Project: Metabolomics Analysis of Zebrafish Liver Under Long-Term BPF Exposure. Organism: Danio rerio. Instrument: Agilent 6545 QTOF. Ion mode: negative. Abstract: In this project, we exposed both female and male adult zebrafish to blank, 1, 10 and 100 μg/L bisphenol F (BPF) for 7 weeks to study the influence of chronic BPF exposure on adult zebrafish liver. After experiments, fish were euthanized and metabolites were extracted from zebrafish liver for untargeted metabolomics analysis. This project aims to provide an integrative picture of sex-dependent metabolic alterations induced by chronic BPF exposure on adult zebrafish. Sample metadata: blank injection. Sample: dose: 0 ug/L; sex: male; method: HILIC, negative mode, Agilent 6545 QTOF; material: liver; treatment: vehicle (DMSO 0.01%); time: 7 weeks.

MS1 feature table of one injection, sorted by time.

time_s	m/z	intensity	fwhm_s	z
16	85.0	2.6e2	9	-
22	196.0	3.1e2	8	-
24	325.0	3.0e2	10	-
28	281.0	2.8e2	15	-
38	101.1	3.1e2	10	-
40	101.0	3.6e2	6	-
40	238.1	2.9e2	21	-
42	339.2	3.0e2	7	-
43	93.0	2.7e2	15	-
45	293.1	3.8e2	4	-
45	499.1	3.2e2	12	-
49	335.9	4.1e2	14	-
50	136.0	3.7e2	9	-
56	307.2	4.1e2	5	-
56	771.6	3.7e2	4	-
57	386.2	4.2e2	6	-
58	381.3	3.9e2	5	-
59	499.3	4.2e2	4	-
59	354.2	4.2e2	4	-
59	621.4	3.7e2	5	-
59	351.2	3.6e2	5	-
59	557.5	3.5e2	4	-
61	475.3	4.2e2	7	-
61	897.5	2.3e2	5	-
62	275.2	3.7e2	5	-
63	814.5	3.8e2	7	-
63	239.1	3.4e2	27	-
64	906.5	3.1e2	5	-
64	856.6	3.0e2	5	-
65	838.5	3.7e2	5	-
65	795.6	3.6e2	5	-
65	908.6	3.4e2	5	-
65	344.2	3.1e2	5	-
66	360.2	4.0e2	6	-
68	245.0	4.1e2	7	-
71	801.6	3.1e2	4	-
73	155.1	3.5e2	4	-
75	517.3	4.2e2	4	-
75	85.0	3.6e2	6	-
75	220.1	3.2e2	5	-
78	171.1	3.5e2	6	-
79	101.0	3.8e2	7	-
79	147.0	3.2e2	5	-
80	214.0	4.1e2	7	-
80	128.0	3.7e2	4	-
80	173.0	3.1e2	11	-
81	513.2	3.5e2	16	-
83	210.9	4.2e2	22	-
84	326.2	2.8e2	8	-
86	107.9	3.5e2	12	-
89	194.9	2.5e2	9	-
89	212.8	2.5e2	10	-
92	196.9	2.9e2	7	-
95	284.3	3.4e2	7	-
100	257.9	3.3e2	9	-
102	265.1	4.0e2	22	-
102	850.6	3.2e2	10	-
102	890.5	2.5e2	6	-
103	276.9	4.1e2	10	-
103	171.0	4.0e2	12	-
104	806.5	2.8e2	7	-
104	884.5	2.6e2	7	-
104	841.5	2.5e2	5	-
107	966.0	3.7e2	27	-
107	381.2	3.5e2	10	-
109	150.0	3.3e2	34	-
110	85.0	4.1e2	9	-
111	123.9	4.1e2	162	-
112	578.3	3.2e2	5	-
117	210.9	3.6e2	10	-
119	335.9	2.9e2	6	-
121	101.0	3.9e2	14	-
123	265.1	3.3e2	21	-
125	129.1	2.4e2	9	-
132	173.0	2.5e2	6	-
133	231.6	3.2e2	6	-
133	499.2	3.1e2	41	-
133	175.0	2.4e2	6	-
134	233.1	3.9e2	14	-
136	343.1	3.3e2	18	-
138	175.0	3.7e2	12	-
138	396.9	3.1e2	5	-
139	339.2	3.2e2	30	-
139	200.0	3.1e2	6	-
141	89.0	4.2e2	54	-
141	185.0	4.0e2	13	-
141	186.1	3.2e2	6	-
142	174.0	3.6e2	31	-
143	411.1	3.0e2	18	-
144	101.1	3.4e2	11	-
145	93.0	3.7e2	80	-
147	414.9	3.6e2	23	-
148	210.9	3.4e2	24	-
149	101.0	3.5e2	25	-
150	474.8	3.9e2	23	-
153	335.9	3.9e2	25	-
154	338.9	2.8e2	22	-
156	89.0	4.3e2	49	-
158	189.0	4.2e2	18	-
160	432.0	3.0e2	9	-
